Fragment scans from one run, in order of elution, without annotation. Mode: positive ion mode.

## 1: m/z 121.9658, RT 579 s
{116.0017, 11%}
{121.9654, 100%}

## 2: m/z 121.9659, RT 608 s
{75.9486, 6%}
{79.0545, 5%}
{121.9663, 100%}

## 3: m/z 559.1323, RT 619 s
{111.0811, 3%}
{223.0623, 2%}
{226.0528, 3%}
{239.9543, 3%}
{273.1111, 4%}
{273.8906, 2%}
{279.9491, 2%}
{299.0872, 2%}
{301.0589, 3%}
{309.1319, 2%}
{310.1476, 2%}
{356.0720, 3%}
{372.0937, 2%}
{373.0996, 4%}
{374.1059, 3%}
{418.3369, 3%}
{458.7630, 3%}
{476.9777, 4%}
{503.0475, 2%}
{504.1676, 3%}
{513.8369, 2%}
{526.6299, 3%}
{531.4875, 3%}
{538.1102, 2%}
{547.6161, 3%}
{547.9852, 3%}
{557.3600, 2%}
{559.1315, 100%}

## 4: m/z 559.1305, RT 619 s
{173.9866, 5%}
{206.8953, 4%}
{293.3336, 2%}
{295.9003, 4%}
{327.0584, 3%}
{340.9362, 2%}
{358.0685, 3%}
{369.2002, 4%}
{371.1125, 3%}
{372.1035, 2%}
{383.8521, 2%}
{405.7490, 3%}
{430.7548, 2%}
{499.3430, 4%}
{519.0250, 4%}
{537.7529, 3%}
{538.1454, 4%}
{556.3002, 4%}
{556.7544, 3%}
{559.1305, 100%}

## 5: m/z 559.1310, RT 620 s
{125.0920, 2%}
{215.9951, 1%}
{224.0665, 2%}
{225.0108, 2%}
{225.0944, 3%}
{240.9713, 2%}
{269.9661, 1%}
{270.9638, 2%}
{291.0328, 2%}
{334.9956, 2%}
{343.1109, 2%}
{349.8868, 2%}
{371.1079, 2%}
{372.1080, 1%}
{373.0989, 4%}
{374.1125, 2%}
{413.0848, 3%}
{415.2749, 1%}
{502.0742, 2%}
{549.5002, 2%}
{555.8489, 2%}
{556.0007, 1%}
{556.9840, 1%}
{557.2923, 2%}
{557.5600, 3%}
{559.1318, 100%}

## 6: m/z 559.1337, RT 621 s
{151.0291, 4%}
{191.0292, 3%}
{225.0655, 5%}
{255.8784, 3%}
{280.9875, 3%}
{297.0833, 7%}
{301.8973, 3%}
{303.0486, 2%}
{327.9860, 2%}
{337.2389, 4%}
{358.0662, 3%}
{364.8718, 3%}
{372.0865, 3%}
{373.0977, 3%}
{374.0957, 2%}
{410.0055, 4%}
{430.2599, 3%}
{450.9019, 4%}
{470.0661, 3%}
{504.9612, 3%}
{534.7894, 5%}
{540.5105, 2%}
{545.1846, 3%}
{545.3369, 4%}
{553.1366, 4%}
{559.1302, 100%}

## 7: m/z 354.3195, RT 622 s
{75.0170, 11%}
{93.0361, 15%}
{95.0154, 16%}
{121.0672, 10%}
{136.0907, 10%}
{145.0986, 9%}
{197.1492, 8%}
{205.0126, 9%}
{209.0859, 13%}
{228.0339, 12%}
{236.8802, 7%}
{272.9418, 5%}
{299.0740, 13%}
{304.9163, 7%}
{305.9669, 8%}
{313.2877, 13%}
{313.8350, 9%}
{327.2617, 9%}
{331.3060, 100%}
{332.3011, 15%}
{332.8056, 5%}
{333.2982, 8%}
{346.0904, 13%}
{349.2354, 12%}
{349.3092, 21%}
{354.3178, 29%}

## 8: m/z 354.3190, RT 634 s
{75.0277, 12%}
{77.0047, 9%}
{89.0415, 8%}
{93.0377, 9%}
{97.1036, 11%}
{108.0468, 11%}
{113.0760, 7%}
{117.0713, 19%}
{121.0642, 10%}
{131.0906, 13%}
{148.0838, 6%}
{149.0711, 10%}
{149.0971, 8%}
{163.1106, 8%}
{165.0516, 13%}
{202.9021, 8%}
{216.0001, 9%}
{227.1235, 8%}
{253.1457, 8%}
{291.8931, 8%}
{300.2146, 13%}
{309.2543, 8%}
{313.2868, 24%}
{330.8780, 6%}
{331.3049, 100%}
{332.3058, 34%}
{349.3005, 9%}
{354.3158, 17%}

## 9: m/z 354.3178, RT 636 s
{99.0629, 8%}
{101.0407, 6%}
{117.0723, 13%}
{131.0881, 5%}
{139.1490, 10%}
{147.0865, 9%}
{149.0976, 6%}
{158.9812, 8%}
{165.0681, 6%}
{173.0579, 7%}
{196.9634, 6%}
{202.9637, 4%}
{217.1895, 4%}
{227.0755, 8%}
{229.1837, 7%}
{269.9823, 6%}
{296.1444, 8%}
{313.2885, 25%}
{314.1325, 5%}
{324.9104, 6%}
{326.9006, 6%}
{331.2511, 8%}
{331.3014, 100%}
{332.3117, 15%}
{340.0219, 5%}
{350.2664, 7%}
{350.7686, 9%}
{354.3174, 59%}

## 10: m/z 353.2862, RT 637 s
{93.0214, 8%}
{95.0176, 8%}
{97.0321, 5%}
{97.1080, 12%}
{99.0553, 5%}
{107.0507, 13%}
{123.0417, 10%}
{129.0739, 11%}
{135.0871, 11%}
{141.1144, 10%}
{147.0847, 26%}
{149.1029, 7%}
{174.9925, 12%}
{177.1303, 12%}
{205.9626, 12%}
{213.9487, 7%}
{226.8803, 8%}
{237.1857, 7%}
{251.2065, 10%}
{265.1139, 13%}
{313.2433, 10%}
{313.2880, 52%}
{314.1060, 13%}
{331.3086, 100%}
{332.3098, 7%}
{334.1325, 12%}
{351.1758, 8%}

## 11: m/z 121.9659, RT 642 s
{108.9453, 6%}
{110.0175, 10%}
{121.9654, 100%}

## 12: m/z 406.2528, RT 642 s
{174.9029, 4%}
{180.0841, 2%}
{196.1093, 13%}
{197.1154, 4%}
{216.9819, 5%}
{345.1927, 3%}
{359.8683, 3%}
{362.8497, 4%}
{386.8136, 4%}
{390.2219, 3%}
{406.2557, 100%}

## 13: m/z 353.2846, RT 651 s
{77.0051, 9%}
{78.0033, 6%}
{80.9488, 7%}
{82.9424, 8%}
{113.0732, 11%}
{117.0745, 11%}
{147.0874, 17%}
{150.9816, 5%}
{166.0932, 6%}
{182.8960, 6%}
{193.0557, 5%}
{227.9785, 10%}
{251.3041, 9%}
{273.0251, 7%}
{287.9001, 6%}
{291.9254, 9%}
{313.2912, 38%}
{314.3019, 8%}
{321.8189, 6%}
{327.2729, 9%}
{331.3024, 100%}
{332.2993, 15%}
{334.9619, 5%}
{345.3123, 5%}
{351.2094, 7%}
{353.2853, 15%}

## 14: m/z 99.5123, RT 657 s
{87.0037, 17%}
{88.0052, 37%}
{92.0016, 25%}
{97.0099, 100%}
{98.0085, 74%}

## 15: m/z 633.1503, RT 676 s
{107.0343, 9%}
{157.9542, 6%}
{206.0179, 7%}
{207.0316, 8%}
{207.0665, 7%}
{209.0278, 5%}
{226.9814, 5%}
{241.9500, 6%}
{267.1169, 4%}
{270.0045, 6%}
{284.8195, 6%}
{285.0272, 13%}
{286.9989, 8%}
{295.8945, 6%}
{300.0607, 8%}
{305.2486, 10%}
{341.0531, 6%}
{358.0509, 6%}
{362.0262, 5%}
{371.1129, 13%}
{550.0319, 9%}
{572.2894, 6%}
{631.4038, 4%}
{633.1456, 100%}

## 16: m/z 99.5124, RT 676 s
{97.0096, 98%}
{97.5117, 63%}
{98.0084, 41%}
{99.5146, 100%}

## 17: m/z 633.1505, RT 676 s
{123.0818, 5%}
{167.0582, 7%}
{196.9418, 6%}
{224.0664, 3%}
{226.0398, 4%}
{227.0155, 6%}
{270.9665, 5%}
{283.0389, 4%}
{285.0140, 5%}
{288.0059, 8%}
{307.1370, 5%}
{356.0452, 4%}
{356.0693, 4%}
{357.1011, 8%}
{359.0298, 4%}
{361.0161, 4%}
{373.0960, 3%}
{374.0323, 6%}
{379.0034, 6%}
{380.8916, 5%}
{472.7312, 5%}
{476.7670, 4%}
{480.8220, 5%}
{515.2187, 6%}
{620.4309, 4%}
{625.4098, 4%}
{633.1521, 100%}

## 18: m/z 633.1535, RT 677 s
{185.8853, 1%}
{195.9714, 2%}
{208.0208, 2%}
{224.0720, 2%}
{225.0505, 2%}
{286.9992, 3%}
{288.0102, 1%}
{299.0535, 2%}
{301.0215, 3%}
{301.1385, 2%}
{318.8022, 2%}
{355.0871, 2%}
{357.0484, 3%}
{371.0988, 1%}
{372.1042, 5%}
{373.0963, 6%}
{374.0969, 1%}
{382.9385, 2%}
{447.1146, 3%}
{506.1248, 2%}
{531.8000, 2%}
{542.9858, 2%}
{586.9540, 2%}
{624.5018, 1%}
{631.0921, 2%}
{631.3179, 1%}
{633.1496, 100%}

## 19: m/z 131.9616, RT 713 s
{86.0972, 14%}
{112.9673, 4%}
{118.0234, 11%}
{121.9669, 100%}

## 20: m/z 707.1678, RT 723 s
{224.0635, 3%}
{299.0622, 6%}
{299.1291, 3%}
{301.0884, 2%}
{303.0988, 3%}
{350.9626, 3%}
{356.0644, 3%}
{359.0184, 5%}
{360.0260, 4%}
{368.9577, 4%}
{369.7661, 4%}
{372.1099, 7%}
{374.1085, 9%}
{460.9207, 4%}
{485.6919, 2%}
{538.2764, 4%}
{559.5035, 3%}
{579.9720, 6%}
{592.7496, 3%}
{599.4547, 3%}
{602.6645, 3%}
{644.5886, 5%}
{664.0674, 2%}
{682.3130, 3%}
{696.9005, 2%}
{705.4796, 3%}
{707.1680, 100%}

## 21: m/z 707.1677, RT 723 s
{167.0586, 4%}
{211.0099, 1%}
{225.0720, 2%}
{228.9642, 1%}
{270.9808, 1%}
{287.0187, 1%}
{299.0738, 2%}
{300.0611, 2%}
{329.0085, 1%}
{341.1637, 1%}
{360.0221, 2%}
{363.9050, 1%}
{365.9161, 1%}
{372.1089, 5%}
{378.1986, 1%}
{423.9149, 1%}
{431.0911, 1%}
{441.2944, 1%}
{445.1256, 1%}
{447.1276, 1%}
{448.0990, 1%}
{514.8558, 1%}
{559.5221, 1%}
{560.5791, 1%}
{624.7938, 1%}
{678.4713, 1%}
{694.9230, 1%}
{707.1687, 100%}

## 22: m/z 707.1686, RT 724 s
{189.0196, 5%}
{191.1021, 4%}
{225.0482, 4%}
{245.9981, 5%}
{286.0121, 9%}
{301.0573, 4%}
{335.9566, 5%}
{352.2351, 4%}
{356.0701, 17%}
{361.0312, 4%}
{371.1034, 10%}
{373.0972, 8%}
{382.8974, 7%}
{388.9032, 5%}
{405.7493, 4%}
{429.1294, 6%}
{430.9845, 5%}
{441.2978, 6%}
{579.9736, 6%}
{580.9897, 5%}
{612.8246, 4%}
{666.7411, 5%}
{667.2820, 4%}
{668.0423, 4%}
{679.4817, 5%}
{697.9940, 4%}
{703.5906, 4%}
{707.1617, 100%}

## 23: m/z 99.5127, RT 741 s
{97.0086, 100%}
{99.5143, 58%}

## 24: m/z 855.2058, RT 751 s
{75.0416, 13%}
{107.9689, 9%}
{167.0551, 7%}
{171.0451, 8%}
{175.0380, 8%}
{215.9985, 9%}
{228.0495, 7%}
{237.9920, 10%}
{282.0520, 6%}
{286.0092, 9%}
{310.8477, 6%}
{342.0226, 7%}
{342.7708, 10%}
{349.7963, 8%}
{356.0635, 9%}
{358.0569, 7%}
{359.0266, 6%}
{360.0157, 8%}
{372.0916, 6%}
{375.0921, 8%}
{409.8963, 7%}
{429.0786, 9%}
{431.0912, 9%}
{497.9748, 7%}
{506.4325, 7%}
{679.0422, 8%}
{808.0160, 6%}
{855.2034, 100%}

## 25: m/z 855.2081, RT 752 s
{196.8699, 3%}
{209.0098, 5%}
{217.0348, 3%}
{225.0379, 3%}
{247.1486, 4%}
{258.8245, 3%}
{259.2077, 3%}
{284.0500, 2%}
{285.0088, 5%}
{299.0819, 2%}
{300.0607, 5%}
{314.9723, 3%}
{324.9683, 3%}
{326.0555, 3%}
{346.0009, 3%}
{355.0714, 5%}
{356.0810, 3%}
{371.1019, 6%}
{372.1054, 10%}
{432.8476, 3%}
{446.1159, 5%}
{446.8248, 3%}
{447.1313, 10%}
{534.3085, 3%}
{563.2730, 3%}
{840.5673, 3%}
{851.5073, 3%}
{855.2043, 100%}

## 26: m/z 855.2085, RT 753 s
{90.9724, 4%}
{140.0696, 3%}
{165.0717, 3%}
{189.0171, 2%}
{211.0539, 5%}
{227.0465, 4%}
{228.0177, 4%}
{239.1003, 4%}
{266.9969, 4%}
{268.9868, 3%}
{287.0217, 5%}
{301.0517, 6%}
{305.3571, 3%}
{342.1251, 4%}
{346.1052, 3%}
{355.0756, 7%}
{356.0603, 5%}
{359.0345, 3%}
{361.0205, 6%}
{371.1000, 5%}
{422.2978, 3%}
{431.0909, 4%}
{432.9393, 3%}
{446.1249, 4%}
{448.6606, 3%}
{668.7935, 3%}
{852.9966, 3%}
{855.2085, 100%}

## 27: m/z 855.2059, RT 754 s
{211.0432, 4%}
{225.0516, 9%}
{248.9883, 3%}
{285.0246, 4%}
{287.0120, 4%}
{296.9057, 3%}
{297.0934, 3%}
{326.0153, 4%}
{346.9665, 3%}
{355.0430, 4%}
{355.2326, 4%}
{356.0795, 6%}
{361.0240, 5%}
{362.0313, 3%}
{371.0681, 4%}
{371.0941, 3%}
{372.1001, 5%}
{372.1381, 4%}
{373.1061, 4%}
{429.1719, 3%}
{429.2111, 3%}
{433.0975, 3%}
{446.1275, 3%}
{685.5694, 4%}
{704.0040, 3%}
{807.9977, 3%}
{825.1040, 3%}
{855.2081, 100%}

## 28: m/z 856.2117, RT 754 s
{149.1316, 10%}
{188.9107, 9%}
{281.0798, 7%}
{284.9897, 9%}
{299.0538, 7%}
{301.0720, 15%}
{317.1552, 9%}
{320.0971, 7%}
{354.9697, 11%}
{355.0657, 9%}
{356.0771, 11%}
{371.1049, 7%}
{373.1191, 8%}
{404.9016, 7%}
{445.1243, 9%}
{473.6726, 8%}
{516.6902, 8%}
{527.7114, 7%}
{597.7272, 8%}
{615.7134, 8%}
{635.7473, 7%}
{646.6830, 7%}
{701.0656, 7%}
{790.8857, 10%}
{817.5860, 7%}
{837.8480, 9%}
{852.5496, 7%}
{856.2104, 100%}

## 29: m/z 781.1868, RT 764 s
{151.0000, 1%}
{167.0488, 2%}
{223.0651, 5%}
{225.0444, 3%}
{291.7103, 2%}
{298.0736, 1%}
{299.0600, 5%}
{346.0083, 1%}
{355.0735, 2%}
{356.0818, 2%}
{358.0663, 2%}
{359.0325, 2%}
{371.1046, 6%}
{372.0946, 2%}
{373.1024, 6%}
{416.0303, 2%}
{429.9429, 2%}
{445.1168, 1%}
{507.0987, 2%}
{702.0076, 2%}
{720.4075, 2%}
{726.1759, 2%}
{736.0317, 3%}
{757.9678, 2%}
{765.1120, 2%}
{776.2427, 3%}
{778.2129, 1%}
{781.1826, 100%}

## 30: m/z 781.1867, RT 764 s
{91.0575, 2%}
{223.0602, 2%}
{226.0404, 3%}
{269.0000, 2%}
{269.9753, 1%}
{285.0087, 2%}
{297.0818, 2%}
{300.0632, 2%}
{355.0706, 1%}
{356.0736, 3%}
{357.0739, 2%}
{359.0357, 2%}
{371.1059, 5%}
{372.0795, 2%}
{372.1050, 3%}
{373.0958, 5%}
{374.0829, 2%}
{430.0910, 2%}
{431.0930, 2%}
{432.2878, 2%}
{445.1293, 4%}
{446.1194, 2%}
{447.1348, 2%}
{505.1123, 2%}
{614.8165, 2%}
{693.9938, 6%}
{742.6628, 1%}
{781.1884, 100%}

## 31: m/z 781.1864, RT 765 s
{223.0620, 3%}
{225.1072, 3%}
{241.0822, 5%}
{256.9663, 3%}
{267.9880, 3%}
{278.9229, 3%}
{299.0632, 9%}
{301.0671, 3%}
{316.9302, 3%}
{343.0469, 4%}
{357.0770, 3%}
{371.1010, 5%}
{373.0995, 4%}
{374.0965, 4%}
{375.1052, 3%}
{387.3116, 3%}
{411.1617, 3%}
{429.9485, 3%}
{447.1056, 3%}
{693.9849, 5%}
{736.0609, 5%}
{766.8030, 3%}
{777.5762, 3%}
{778.0813, 6%}
{779.0991, 4%}
{779.4633, 4%}
{779.5098, 3%}
{781.1882, 100%}

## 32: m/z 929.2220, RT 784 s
{171.1033, 5%}
{208.0334, 5%}
{225.0416, 7%}
{281.0482, 5%}
{285.0108, 5%}
{297.0820, 9%}
{299.0621, 13%}
{301.0652, 7%}
{355.0638, 5%}
{356.0721, 13%}
{357.0651, 9%}
{358.0826, 6%}
{360.0287, 9%}
{361.0211, 5%}
{371.0939, 17%}
{372.1097, 8%}
{373.1044, 5%}
{375.1072, 6%}
{430.0863, 6%}
{431.0898, 20%}
{432.0940, 5%}
{446.1133, 10%}
{521.1406, 5%}
{844.0637, 8%}
{888.6301, 6%}
{898.6361, 5%}
{922.0057, 8%}
{929.2288, 100%}

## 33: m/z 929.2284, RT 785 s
{167.0624, 4%}
{194.0204, 4%}
{225.0405, 4%}
{266.9981, 13%}
{267.9962, 4%}
{283.0249, 5%}
{285.0137, 11%}
{286.0108, 9%}
{287.0145, 7%}
{297.0438, 4%}
{299.0627, 4%}
{300.0634, 7%}
{355.0719, 13%}
{356.0783, 9%}
{357.0785, 7%}
{359.0241, 4%}
{361.0208, 5%}
{371.1035, 23%}
{372.0407, 4%}
{372.1021, 9%}
{373.1034, 6%}
{429.0893, 12%}
{430.0829, 6%}
{433.1062, 4%}
{447.1178, 7%}
{448.1268, 6%}
{927.2573, 4%}
{929.2243, 100%}

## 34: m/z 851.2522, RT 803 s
{149.0435, 16%}
{167.0495, 17%}
{223.0607, 29%}
{224.0653, 17%}
{225.0429, 61%}
{239.0954, 15%}
{245.9449, 15%}
{267.0007, 34%}
{285.0070, 100%}
{298.0828, 19%}
{299.0606, 59%}
{300.0629, 33%}
{301.0634, 24%}
{342.9898, 15%}
{344.9719, 21%}
{355.0695, 82%}
{356.0622, 32%}
{357.0699, 35%}
{359.0134, 30%}
{361.0288, 24%}
{371.1013, 100%}
{372.1021, 30%}
{373.0776, 29%}
{429.0916, 38%}
{445.1183, 19%}
{446.1226, 15%}
{675.9733, 19%}
{807.9890, 76%}

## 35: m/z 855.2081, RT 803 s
{223.0652, 10%}
{225.0615, 4%}
{239.0969, 5%}
{285.0119, 8%}
{297.0799, 4%}
{299.0559, 6%}
{299.0790, 7%}
{300.0668, 9%}
{301.0573, 4%}
{355.0717, 12%}
{356.0694, 6%}
{357.0692, 5%}
{359.0215, 6%}
{360.0285, 6%}
{371.1040, 19%}
{372.1008, 8%}
{373.0982, 15%}
{374.0899, 6%}
{429.0840, 4%}
{430.0831, 5%}
{431.0865, 8%}
{432.0911, 3%}
{445.1133, 5%}
{446.1236, 8%}
{447.1232, 9%}
{448.1242, 5%}
{809.0048, 4%}
{855.2037, 100%}

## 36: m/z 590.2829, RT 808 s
{109.1056, 3%}
{214.1006, 3%}
{219.1054, 9%}
{299.0219, 7%}
{301.0307, 4%}
{317.0358, 10%}
{318.0470, 4%}
{319.0275, 3%}
{329.0700, 3%}
{331.1430, 11%}
{333.0663, 3%}
{335.0441, 4%}
{345.0905, 3%}
{433.1182, 3%}
{471.3040, 4%}
{493.1975, 3%}
{509.8716, 3%}
{519.1888, 4%}
{533.2268, 16%}
{534.2336, 3%}
{535.2068, 6%}
{549.2562, 100%}
{550.2543, 33%}
{551.2574, 36%}
{552.2592, 13%}
{552.9525, 3%}
{567.2783, 3%}
{588.5569, 3%}

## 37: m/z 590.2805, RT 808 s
{191.1409, 3%}
{216.0162, 2%}
{219.0963, 9%}
{299.0261, 3%}
{301.0213, 2%}
{315.0522, 3%}
{317.0291, 6%}
{319.0297, 3%}
{328.0658, 2%}
{331.1498, 3%}
{345.0744, 5%}
{517.1823, 3%}
{533.2267, 8%}
{534.2291, 5%}
{535.2308, 6%}
{549.2549, 100%}
{550.2610, 33%}
{551.1747, 2%}
{551.2548, 32%}
{552.2033, 2%}
{552.2606, 9%}
{588.4332, 4%}

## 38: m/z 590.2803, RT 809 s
{186.0217, 11%}
{196.0665, 10%}
{218.0273, 10%}
{219.0940, 14%}
{251.1201, 10%}
{253.1047, 8%}
{255.0323, 10%}
{257.0802, 8%}
{284.0791, 9%}
{289.8511, 13%}
{299.2028, 10%}
{310.3144, 10%}
{315.1104, 10%}
{317.0401, 13%}
{317.8795, 9%}
{344.9232, 9%}
{387.2086, 11%}
{427.2321, 13%}
{459.4075, 9%}
{518.2101, 8%}
{533.2092, 8%}
{535.2243, 15%}
{549.2587, 100%}
{550.2714, 40%}
{551.2542, 74%}
{587.5364, 17%}
{588.2736, 9%}
{588.5547, 9%}

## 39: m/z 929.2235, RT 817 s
{211.0039, 7%}
{223.0684, 19%}
{225.0691, 10%}
{285.0218, 11%}
{286.0099, 8%}
{299.0642, 26%}
{300.0659, 24%}
{301.0606, 12%}
{355.0673, 30%}
{356.0743, 21%}
{357.0692, 15%}
{359.0276, 12%}
{360.0349, 14%}
{371.1008, 42%}
{372.1040, 39%}
{373.0973, 30%}
{429.0890, 16%}
{430.0856, 13%}
{431.0689, 9%}
{445.1201, 29%}
{446.1160, 14%}
{447.0923, 11%}
{447.1198, 15%}
{448.1129, 8%}
{687.8622, 6%}
{924.2796, 7%}
{925.2491, 8%}
{929.2216, 100%}

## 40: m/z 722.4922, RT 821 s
{233.0369, 7%}
{235.1362, 6%}
{251.0671, 7%}
{326.9407, 10%}
{327.0802, 19%}
{338.2810, 6%}
{345.9705, 6%}
{363.1916, 6%}
{383.1380, 18%}
{439.2008, 22%}
{440.1996, 9%}
{495.2658, 57%}
{496.2642, 22%}
{504.8376, 6%}
{550.1142, 6%}
{551.3331, 21%}
{552.3312, 13%}
{553.3369, 7%}
{572.3538, 7%}
{607.3882, 28%}
{608.3943, 20%}
{627.9066, 8%}
{663.4570, 63%}
{664.4594, 30%}
{664.5504, 7%}
{665.4617, 10%}
{685.4357, 100%}
{686.4418, 17%}

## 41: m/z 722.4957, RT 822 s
{130.0822, 6%}
{132.0794, 7%}
{183.0615, 7%}
{216.9208, 7%}
{269.1108, 7%}
{298.9977, 10%}
{327.0821, 12%}
{383.1345, 44%}
{385.0986, 10%}
{439.2058, 31%}
{477.0671, 7%}
{495.2613, 55%}
{496.2742, 16%}
{551.2641, 13%}
{551.3305, 66%}
{551.7081, 9%}
{552.3353, 17%}
{553.3340, 11%}
{588.5400, 7%}
{607.3927, 43%}
{608.3940, 14%}
{663.4584, 50%}
{664.4543, 24%}
{665.4608, 11%}
{685.4341, 100%}
{685.4976, 11%}
{686.4514, 28%}
{703.4384, 7%}

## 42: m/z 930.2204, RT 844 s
{215.9922, 8%}
{223.0626, 7%}
{225.0670, 7%}
{243.0708, 6%}
{266.9974, 8%}
{285.0126, 8%}
{299.0613, 20%}
{300.0768, 9%}
{301.0551, 17%}
{317.8758, 7%}
{356.0738, 14%}
{360.0203, 11%}
{361.0373, 8%}
{362.0175, 7%}
{371.0974, 10%}
{373.1031, 8%}
{429.0830, 9%}
{430.0846, 9%}
{445.1115, 8%}
{447.1102, 15%}
{448.0200, 7%}
{449.1211, 11%}
{464.1705, 7%}
{488.1496, 9%}
{504.0997, 9%}
{665.5512, 9%}
{921.8868, 7%}
{930.2241, 100%}

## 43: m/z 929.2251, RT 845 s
{169.0626, 7%}
{223.0651, 9%}
{224.0634, 9%}
{225.0466, 7%}
{240.0916, 6%}
{266.9998, 8%}
{269.9680, 9%}
{281.0496, 10%}
{286.0120, 7%}
{299.0628, 11%}
{300.0598, 13%}
{303.0205, 8%}
{355.0741, 10%}
{357.0618, 9%}
{359.0282, 16%}
{371.1009, 28%}
{372.1050, 32%}
{373.0967, 22%}
{374.0950, 14%}
{386.9148, 7%}
{429.0941, 12%}
{445.1176, 17%}
{447.1164, 15%}
{449.1115, 8%}
{492.9500, 6%}
{587.5405, 9%}
{696.2593, 6%}
{929.2181, 100%}

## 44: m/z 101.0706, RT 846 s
{91.0631, 4%}
{98.0087, 15%}
{101.0710, 100%}

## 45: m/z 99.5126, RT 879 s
{74.9415, 2%}
{79.0009, 4%}
{79.9966, 4%}
{88.0042, 49%}
{88.0866, 3%}
{89.0021, 8%}
{92.9526, 4%}
{93.0015, 4%}
{97.0094, 100%}
{97.0307, 5%}
{98.0071, 28%}

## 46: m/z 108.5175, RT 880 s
{74.9387, 5%}
{87.0075, 6%}
{88.0038, 37%}
{89.0014, 6%}
{93.9581, 4%}
{95.9581, 5%}
{97.0101, 29%}
{97.0555, 7%}
{97.0819, 3%}
{98.0132, 100%}
{98.9515, 7%}
{100.0130, 6%}
{106.0152, 11%}

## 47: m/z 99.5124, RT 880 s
{78.9988, 5%}
{88.0050, 32%}
{89.0022, 12%}
{97.0096, 100%}
{98.0075, 16%}

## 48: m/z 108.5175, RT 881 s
{80.9333, 8%}
{85.0054, 12%}
{86.0271, 6%}
{87.0038, 41%}
{88.0037, 42%}
{93.9550, 12%}
{94.0115, 11%}
{95.0101, 17%}
{96.0126, 51%}
{97.0094, 38%}
{97.0305, 18%}
{98.0127, 100%}
{98.9477, 11%}
{99.0152, 15%}
{100.0131, 11%}
{100.9361, 15%}
{106.0170, 38%}

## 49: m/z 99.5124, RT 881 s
{78.9973, 4%}
{87.0036, 5%}
{88.0035, 30%}
{89.0024, 9%}
{92.9481, 2%}
{97.0099, 100%}
{98.0076, 13%}

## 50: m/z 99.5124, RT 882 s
{78.9951, 5%}
{83.9976, 5%}
{85.0213, 3%}
{88.0041, 66%}
{88.0762, 3%}
{89.0019, 7%}
{96.0097, 11%}
{97.0097, 100%}
{98.0026, 13%}

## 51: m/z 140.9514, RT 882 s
{90.9487, 7%}
{96.9733, 5%}
{97.9669, 4%}
{98.8989, 6%}
{101.0720, 3%}
{109.9417, 2%}
{112.9631, 3%}
{114.9370, 3%}
{114.9809, 6%}
{115.9935, 4%}
{116.9716, 4%}
{118.9423, 15%}
{119.9510, 3%}
{123.9626, 3%}
{126.9370, 3%}
{130.9635, 2%}
{131.9531, 9%}
{131.9855, 5%}
{132.9489, 3%}
{134.9934, 6%}
{136.9551, 6%}
{140.9501, 100%}

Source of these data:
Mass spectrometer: maXis 4G
Run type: blank
Data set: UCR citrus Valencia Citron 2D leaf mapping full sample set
